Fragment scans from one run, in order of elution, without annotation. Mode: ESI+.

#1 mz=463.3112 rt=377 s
        MZ   Relative
=====================
   461.330         38
   391.213         41
   377.200         82
   371.203         38
   345.171         41
   337.159        100
   307.156         50
   288.155         43
   265.082         52
   243.120         45
   242.971         38
   203.101         43
   199.065         54
   188.065         47
   181.049         47
   171.063         87
   161.094         44
   111.044         38

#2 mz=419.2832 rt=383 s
        MZ   Relative
=====================
   419.277        100
   396.716         10
   395.737         10
   381.134         10
   371.241         10
   368.053         10
   353.212         23
   335.188          9
   279.045         10
   252.104         10
   249.227         12
   226.950         11
   218.200          9
   215.057         12
   209.041         12
   199.107         12
   193.109         11
   176.996         10

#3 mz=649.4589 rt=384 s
        MZ   Relative
=====================
   649.449        100
   503.240          9
   500.271         10
   414.990         10
   371.209         12
   353.192         10
   338.272         12
   337.237         20
   326.959         11
   319.221         10
   308.219          9
   290.070         10
   229.072         10
   207.090         11
   158.074         12
   136.086         11
   127.110         10
    81.942         10

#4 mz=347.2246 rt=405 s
        MZ   Relative
=====================
   345.204         17
   302.174         28
   301.177         41
   270.315         18
   263.848         13
   262.144         15
   261.145        100
   260.170         22
   260.139         13
   249.149         19
   245.091         17
   242.084         17
   221.147         13
   221.112         34
   220.143         63
   166.063         13
   163.152         13
   119.089         14

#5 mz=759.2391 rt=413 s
        MZ   Relative
=====================
   755.357          9
   671.483         10
   638.947          8
   618.759          7
   527.776          9
   500.405          7
   452.227          8
   419.185          8
   417.304         11
   416.869          7
   393.297         11
   393.113          8
   392.113         28
   391.272         10
   391.105        100
   385.975          9
   282.922          7
   237.084          7

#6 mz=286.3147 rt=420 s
        MZ   Relative
=====================
   284.330        100
   284.294         35
   284.162         17
   268.297         20
   259.287         19
   258.858         17
   252.076         15
   240.230         16
   239.225         16
   237.235         16
   220.938         17
   216.080         15
   207.097         15
   196.117         18
   189.076         17
   125.971         16
   125.141         19
    91.059         17

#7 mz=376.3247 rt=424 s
        MZ   Relative
=====================
   374.260         65
   353.942         56
   333.224         67
   320.941         56
   314.940         75
   310.194         57
   309.176        100
   301.060         58
   291.162         86
   277.221         56
   273.070         72
   265.145         58
   261.225         68
   203.135         63
   193.126         75
   178.163         54
   165.090         57
   157.098         66

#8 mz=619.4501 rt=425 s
        MZ   Relative
=====================
   616.825         49
   576.801         51
   532.326         52
   509.268         57
   482.252         51
   333.249         52
   311.264         48
   293.112         52
   291.214         52
   287.132         48
   286.091         48
   263.126        100
   205.126         48
   189.126         48
   188.109         51
   159.117         56
   158.929         54
   124.079         56

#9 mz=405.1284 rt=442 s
        MZ   Relative
=====================
   389.211         78
   361.901         73
   360.890         73
   360.176         84
   346.844         70
   341.170         75
   327.221         89
   325.165         72
   305.858         70
   296.882         75
   296.135         78
   285.189         80
   276.150         83
   276.114         80
   262.150         73
   255.223         77
   207.131         69
    95.089        100

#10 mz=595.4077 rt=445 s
        MZ   Relative
=====================
   517.140          8
   496.272          8
   459.163          8
   402.149          7
   370.217          9
   337.188         13
   336.192         12
   335.272          8
   335.186         43
   318.182         31
   317.241          7
   317.177        100
   264.291          8
   247.177          8
   242.924          8
   171.031          7
   123.112          7
   119.082          8

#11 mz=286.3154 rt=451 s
        MZ   Relative
=====================
   284.291        100
   269.301         32
   268.302         32
   267.924         34
   266.158         46
   265.730         40
   259.248         51
   255.173         57
   245.924         34
   243.234         34
   243.182         37
   223.944         34
   220.905         33
   217.117         37
   213.990         40
   213.092         46
   123.123         39
    83.054         39

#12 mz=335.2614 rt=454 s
        MZ   Relative
=====================
   335.257        100
   333.268         13
   333.231          9
   333.207          6
   315.690          9
   305.077          6
   273.880          6
   259.169          6
   239.229          8
   226.112          7
   224.125          6
   222.048          7
   218.113          6
   213.246          6
   208.992          6
   174.898          6
   135.053          6
   109.102          6

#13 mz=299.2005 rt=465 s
        MZ   Relative
=====================
   271.182         85
   271.097         95
   258.282         82
   256.102         87
   255.170         96
   253.250         85
   238.229        100
   205.796         89
   203.178         85
   200.111         82
   174.095         93
   164.155         96
   163.147         82
   157.125         89
   131.948         91
   110.922         82
   109.100         91
    49.059         98

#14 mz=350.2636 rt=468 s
        MZ   Relative
=====================
   333.242         24
   313.271         15
   312.149         11
   304.131         14
   296.197         17
   293.198         13
   292.193         13
   284.699         11
   274.219         11
   250.146         15
   249.144        100
   249.036         11
   247.139         10
   244.045         10
   224.120         12
   209.147         12
   208.143         15
   163.984         11

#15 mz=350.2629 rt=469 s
        MZ   Relative
=====================
   350.261         34
   348.251         13
   348.213         14
   347.371         15
   333.246         16
   329.183         13
   327.153         14
   325.686         16
   313.273         13
   302.166         13
   292.696         13
   249.145        100
   239.234         13
   208.137         14
   194.984         13
   157.000         13
   149.092         13
   131.038         13

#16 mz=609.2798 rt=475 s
        MZ   Relative
=====================
   592.251         51
   591.263         51
   559.237        100
   553.337         49
   551.255         60
   549.257         68
   532.242         63
   531.229         83
   527.242         50
   522.252         61
   515.239         54
   504.224         50
   503.249         94
   488.193         66
   486.204         70
   485.239         86
   476.222         72
   363.270         50

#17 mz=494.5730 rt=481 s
        MZ   Relative
=====================
   492.285         78
   492.193         60
   452.816         82
   440.228         66
   430.146         86
   379.830         60
   377.185         69
   331.165         65
   328.867         66
   288.923         86
   270.312         77
   242.285         73
   226.951        100
   181.095         66
   180.089         73
   177.073         68
   173.120         62
   110.110         61

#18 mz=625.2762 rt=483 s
        MZ   Relative
=====================
   622.416         43
   566.250         44
   565.246         98
   539.249         58
   538.252        100
   537.243         41
   521.262         52
   504.237         45
   503.240         40
   494.258         46
   493.252         95
   492.196         42
   472.230         40
   466.233         47
   465.221         66
   452.212         43
   185.096         44
   179.115         40

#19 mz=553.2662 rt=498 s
        MZ   Relative
=====================
   551.409         79
   546.452         72
   533.323         95
   485.150         81
   478.309         83
   463.393         71
   457.214         71
   359.097        100
   353.212         76
   331.865         81
   313.134         72
   255.144         78
   239.247         90
   237.094         79
   229.928         79
   212.085         93
   203.135         74
   173.075         71

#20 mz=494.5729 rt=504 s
        MZ   Relative
=====================
   494.566        100
   492.291          6
   483.766          5
   438.748          5
   424.897          6
   357.222          5
   340.356          5
   307.211          5
   288.921         14
   277.157          6
   271.323          5
   226.950          7
   201.129          8
   183.109          6
   180.089          6
   158.974          5
   149.063          6
   123.148          5

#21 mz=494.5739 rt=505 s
        MZ   Relative
=====================
   492.328         58
   492.285         66
   491.318         61
   448.729         57
   445.724         60
   424.888         52
   401.694         55
   373.230         51
   348.124         57
   333.967         51
   299.112         61
   293.330         58
   288.922        100
   220.932         79
   193.010         60
   141.162         63
   109.064         59
    67.027         58

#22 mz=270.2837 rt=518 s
        MZ   Relative
=====================
   253.211         54
   251.201        100
   244.941         61
   238.225         66
   237.112         55
   225.044         63
   223.019         57
   217.193         70
   213.179         67
   201.163         63
   195.175         75
   190.909         60
   186.181         63
   185.828         66
   157.085         79
   156.029         70
   126.951         64
   114.095         66

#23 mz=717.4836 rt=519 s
        MZ   Relative
=====================
   715.380         98
   641.402        100
   592.318         91
   565.683         90
   549.476         74
   499.145         74
   496.308         72
   371.164         78
   350.255         76
   301.205         74
   248.251         93
   202.157         93
   201.019         84
   199.004         91
   184.893         86
   145.095         74
   113.131         78
   107.086         76

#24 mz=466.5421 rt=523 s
        MZ   Relative
=====================
   464.390        100
   444.183         79
   397.274         72
   392.146         93
   382.265         98
   295.184         77
   270.975         72
   264.984         92
   263.127         79
   247.164         92
   242.284         80
   221.126         92
   217.166         92
   195.117         77
   185.188         75
   182.893         77
   149.895         82
    92.985         95

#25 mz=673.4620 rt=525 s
        MZ   Relative
=====================
   671.918         44
   671.503         48
   670.505        100
   631.522         44
   611.389         44
   585.918         50
   507.333         47
   505.153         46
   437.776         45
   424.310         53
   404.923         46
   393.108         67
   349.243         45
   343.280         46
   335.864         43
   303.208         52
   273.119         50
    72.948         54

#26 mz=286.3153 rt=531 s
        MZ   Relative
=====================
   284.294        100
   266.259          7
   255.872          4
   248.246          6
   238.187          4
   225.229          4
   220.938          5
   218.056          4
   209.184          4
   186.186          4
   183.980          4
   163.149          4
   154.130          7
   149.135          4
   140.114          4
   130.121          4
   117.943          4
   110.152          4

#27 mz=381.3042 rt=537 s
        MZ   Relative
=====================
   378.796        100
   350.665         61
   347.245         65
   343.126         55
   335.103         61
   332.231         68
   327.290         59
   303.153         55
   296.190         83
   255.838         73
   245.156         83
   233.105         65
   223.040         55
   172.084         71
   109.108         89

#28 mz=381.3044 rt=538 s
        MZ   Relative
=====================
   378.793         34
   378.296         58
   370.126         30
   366.756         33
   359.244         33
   337.333         33
   330.264         29
   327.089         34
   319.282         33
   306.168         28
   295.192         28
   239.231         39
   206.862         29
   195.034         29
   152.996         29
   131.042         37
   110.110         37
   109.100        100

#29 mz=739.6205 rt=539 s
        MZ   Relative
=====================
   737.507         13
   736.487         21
   614.726          8
   453.358          8
   445.077          8
   427.119          7
   423.765          8
   405.337          8
   382.301         45
   381.296        100
   381.154          9
   381.115         10
   321.080          7
   299.250          8
   293.756         10
   226.950          8
   195.009         10
   180.118          8

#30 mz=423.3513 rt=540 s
        MZ   Relative
=====================
   411.324         45
   403.119         50
   384.131         41
   368.258         51
   366.340         44
   357.161         47
   356.894         40
   354.237         42
   325.205         43
   321.304         43
   289.169         59
   289.142         41
   287.206         43
   265.143         40
   255.169         46
   237.093         46
   226.958         45
   220.934        100

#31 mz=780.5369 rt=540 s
        MZ   Relative
=====================
   777.541         66
   776.591         57
   664.338         57
   650.874         53
   588.497         52
   495.581         63
   473.987         53
   437.180         49
   427.213         49
   424.904         48
   424.351         98
   423.342        100
   306.900         51
   301.212         52
   268.185         53
   226.956         52
   161.056         62
   142.137         52

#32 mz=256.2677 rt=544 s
        MZ   Relative
=====================
   256.264        100
   254.245          1
   254.207          1
   233.887          1
   213.935          1
   206.096          1
   195.039          1
   171.182          1
   149.010          1
   140.975          1
   140.918          1
   135.115          1
   123.097          1
   113.066          1
    91.055          1
    85.052          1
    68.063          1
    67.972          1

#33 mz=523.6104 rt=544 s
        MZ   Relative
=====================
   520.584         85
   508.357         96
   487.124         98
   472.408         88
   469.070        100
   411.466         77
   390.084         88
   386.813         86
   382.865         77
   369.104         81
   361.224         98
   325.166         83
   294.231         83
   270.315         75
   268.299         94
   226.067         96
   200.201        100
   167.016         83

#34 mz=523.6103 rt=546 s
        MZ   Relative
=====================
   521.584         78
   521.380         90
   520.476         72
   424.019         68
   415.034         77
   413.272         70
   390.898         73
   381.888         67
   321.861         75
   313.222         68
   306.882         98
   273.955         65
   270.321         82
   268.295         70
   256.889         70
   240.269        100
   198.863         88
   165.059         77

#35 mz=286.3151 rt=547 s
        MZ   Relative
=====================
   284.326         24
   284.293        100
   270.831         23
   269.297         22
   268.296         45
   257.173         30
   255.153         24
   249.189         23
   230.979         21
   207.065         21
   171.119         28
   150.141         28
   142.864         24
   139.109         22
   136.116         26
   128.144         28
   125.127         23
   124.987         21

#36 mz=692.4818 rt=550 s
        MZ   Relative
=====================
   692.473        100
   689.438          8
   688.470          8
   645.879          9
   566.864          9
   551.890         13
   522.604          9
   480.706          9
   475.302         10
   443.886          9
   430.916          8
   385.240         26
   379.237          8
   340.326          9
   331.263         20
   315.170          9
   288.921         16
   174.882          9

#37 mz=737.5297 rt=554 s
        MZ   Relative
=====================
   734.569         56
   704.985         57
   669.833         56
   634.372         53
   628.889         52
   600.879         56
   534.873         59
   530.775         50
   511.311         53
   496.419         55
   494.598         53
   490.256         49
   464.846         48
   379.302         57
   378.311         52
   327.225         50
   228.954         51
   226.949        100

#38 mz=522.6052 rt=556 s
        MZ   Relative
=====================
   479.262         71
   469.509         68
   469.177         82
   441.268         79
   439.093         65
   409.228         69
   400.689         69
   386.213         79
   385.220         68
   376.968        100
   366.230         65
   341.159         82
   277.093         76
   276.938         68
   270.317         74
   214.150         75
   184.885         91
   146.015         65

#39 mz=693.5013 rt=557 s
        MZ   Relative
=====================
   693.491        100
   691.494          7
   691.457          4
   690.513          7
   675.806          4
   647.882          4
   551.861          4
   533.745          4
   494.558          4
   483.314          4
   478.221          5
   386.235          5
   357.827          4
   325.043          5
   269.186          4
   249.177          4
   226.954          7
   210.112          5

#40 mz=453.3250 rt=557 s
        MZ   Relative
=====================
   453.319        100
   445.913          8
   423.777          7
   420.020          8
   413.272          8
   401.203         12
   392.284         12
   386.256          9
   383.052          9
   374.110          7
   369.149          9
   335.033          8
   311.186          8
   293.168          8
   291.193          9
   258.090          8
   200.102          8
   164.931         11

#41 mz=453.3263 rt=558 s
        MZ   Relative
=====================
   420.931         66
   413.270        100
   409.257         72
   391.272         66
   390.229         97
   383.742         69
   339.122         80
   335.303         67
   321.198         64
   317.286         72
   277.067         91
   250.174         94
   238.905         73
   235.126         67
   226.953         72
   222.163         66
   187.100         83
   170.992         66

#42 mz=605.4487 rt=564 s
        MZ   Relative
=====================
   603.516         48
   603.401        100
   587.392         60
   566.625         56
   566.156         53
   524.611         54
   472.913         54
   466.869         52
   411.668         55
   404.815         56
   336.930         88
   306.837         61
   243.113         81
   226.959         49
   223.156         54
   167.131         56
   141.088         51
   130.155         59

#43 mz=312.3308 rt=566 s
        MZ   Relative
=====================
   310.310         60
   310.126         74
   294.299         88
   287.176         88
   270.278         82
   259.854         72
   240.026         84
   238.038         72
   232.070         90
   191.214         76
   184.069         76
   174.894        100
   158.961         66
   142.121         96
    95.085         86

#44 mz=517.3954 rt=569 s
        MZ   Relative
=====================
   517.388        100
   515.356         14
   515.286          6
   479.267          5
   420.245          5
   407.820          5
   405.256          5
   332.768          6
   314.837          5
   293.134          6
   274.072          5
   246.854          6
   238.068          6
   231.031          5
   208.060          5
   202.092          6
   169.090          6
    90.972          5

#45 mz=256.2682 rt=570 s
        MZ   Relative
=====================
   248.050         68
   239.120         70
   235.896         76
   233.950         68
   233.923         78
   225.935         75
   217.096         75
   210.077         76
   203.143         93
   202.191        100
   192.021         86
   186.996         73
   139.076         71
   137.147         78
   135.113         80
   127.135         75
   121.106         66
   115.975         83

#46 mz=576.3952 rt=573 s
        MZ   Relative
=====================
   574.407         73
   573.449         71
   573.358         73
   563.489         64
   548.496         60
   540.336         84
   515.064         60
   474.998         66
   453.290         61
   439.260         93
   414.252         74
   358.848         61
   346.789        100
   310.919         57
   302.114         73
   299.161         69
   226.956         83
   176.089         64

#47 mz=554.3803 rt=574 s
        MZ   Relative
=====================
   554.372        100
   552.383          8
   551.894         13
   525.866          7
   521.649          6
   467.269          7
   437.310          7
   437.235          6
   417.736          8
   417.256          7
   403.895          6
   380.789          7
   347.779          6
   325.316          7
   287.196          7
   275.149          7
   247.139          6
   196.036          7

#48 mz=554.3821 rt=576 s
        MZ   Relative
=====================
   552.393        100
   552.358         68
   551.857         67
   550.717         71
   544.895         75
   544.369         65
   542.369         75
   531.509         88
   505.770         63
   469.388         63
   453.480         64
   446.308         65
   426.128         80
   420.893         96
   243.088         64
   185.131         69
   153.168         65
   139.114         72

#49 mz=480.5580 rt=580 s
        MZ   Relative
=====================
   480.552        100
   478.474          5
   443.018          6
   442.273          7
   439.711          6
   439.360          5
   435.801          6
   432.777          5
   406.247          6
   395.765          6
   365.172          6
   352.184          6
   348.875          6
   345.900          6
   335.744          7
   299.067          6
   237.041          6
   218.998          6

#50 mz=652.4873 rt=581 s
        MZ   Relative
=====================
   650.118        100
   649.470         65
   635.465         69
   634.460         87
   606.455         76
   504.799         75
   460.112         69
   447.885         70
   396.244         72
   386.253         66
   333.200         65
   244.845         66
   242.930         62
   220.907         69
   214.150         66
   146.116         73
    68.939         69
    55.927         65

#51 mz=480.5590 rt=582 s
        MZ   Relative
=====================
   478.517         71
   478.378         83
   477.356         61
   464.524         80
   441.296         90
   405.060         73
   402.129         69
   369.142         64
   352.064         64
   285.179         63
   273.297         75
   254.286        100
   210.233         68
   166.050         66

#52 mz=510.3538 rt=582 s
        MZ   Relative
=====================
   508.581        100
   507.858          7
   495.386          7
   489.873          7
   467.385          7
   456.886          7
   445.413          7
   399.280          7
   399.221          8
   397.225         13
   373.220          8
   285.246          6
   276.144          7
   256.301          8
   254.150          7
   210.109          9
   184.882          7
   180.982          8

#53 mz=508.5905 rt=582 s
        MZ   Relative
=====================
   506.594         85
   505.891         80
   492.564         87
   490.380        100
   461.428         75
   415.233         82
   397.231         77
   347.219         82
   343.151         82
   306.882         93
   276.988         75
   256.188         75
   250.779         84
   226.950         79
   218.918         80
   147.089         74
   111.001         84
    97.100         70

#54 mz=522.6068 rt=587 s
        MZ   Relative
=====================
   520.581        100
   495.981         44
   490.301         40
   489.337         49
   489.297         41
   488.835         70
   488.350         46
   464.516         39
   452.223         39
   388.866         39
   388.098         38
   378.985         44
   376.733         51
   320.861         52
   288.925         46
   235.094         42
   216.926         43
   184.891         41

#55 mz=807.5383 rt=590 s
        MZ   Relative
=====================
   805.589         40
   804.849         32
   679.409        100
   678.479         31
   637.403         36
   593.325         40
   578.867         32
   497.304         42
   495.570         42
   494.559         51
   481.387         30
   336.215         32
   325.237         44
   313.275         52
   226.952         72
   214.150         31
   145.097         30
    99.056         30

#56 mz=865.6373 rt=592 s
        MZ   Relative
=====================
   857.802         44
   845.434         53
   768.365         48
   767.359         62
   750.326         41
   725.354         54
   697.333         43
   655.270         48
   623.418         60
   595.232         43
   583.253        100
   501.100         64
   459.052         49
   391.134         42
   327.027         42
   286.984         55
   227.956         55
   200.956         41

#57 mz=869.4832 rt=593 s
        MZ   Relative
=====================
   867.631         60
   866.628         57
   865.619        100
   851.458         67
   769.362         41
   768.371         43
   767.358         88
   755.356         54
   669.275         51
   655.266         62
   595.204         45
   584.252         54
   583.258         99
   501.105         49
   379.161         41
   343.094         40
   242.989         44
   168.955         40

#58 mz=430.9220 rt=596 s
        MZ   Relative
=====================
   429.315         15
   428.247          8
   424.253         10
   394.246         12
   392.111          8
   391.189         10
   361.250          8
   353.702         10
   345.127          8
   332.826          8
   320.858         19
   311.298          8
   297.040          8
   275.205         10
   235.127          8
   227.958          8
   226.952        100
   158.966         17

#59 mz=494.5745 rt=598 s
        MZ   Relative
=====================
   492.548         88
   492.389         51
   491.504         33
   479.981         31
   465.661         38
   449.235         35
   424.215         36
   381.790         31
   343.844         34
   343.265         37
   318.798         34
   282.771         36
   270.310         55
   242.287         45
   226.946        100
   200.790         36
   189.084         36
   141.914         31

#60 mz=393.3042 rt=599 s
        MZ   Relative
=====================
   391.322         42
   391.200         29
   390.720         22
   389.832         24
   363.079         20
   334.854         25
   329.246         22
   307.877         25
   287.199         19
   281.991         24
   281.165         19
   269.003         21
   256.009         26
   214.940         22
   175.951         20
   159.966         23
   150.028         25
   149.023        100

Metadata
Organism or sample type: Cyanobacteria
MS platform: maXis
Preparation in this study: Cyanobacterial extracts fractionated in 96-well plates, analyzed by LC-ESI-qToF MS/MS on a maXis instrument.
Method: LC-ESI-qToF MS/MS, maXis
Study: Cyanobacteria
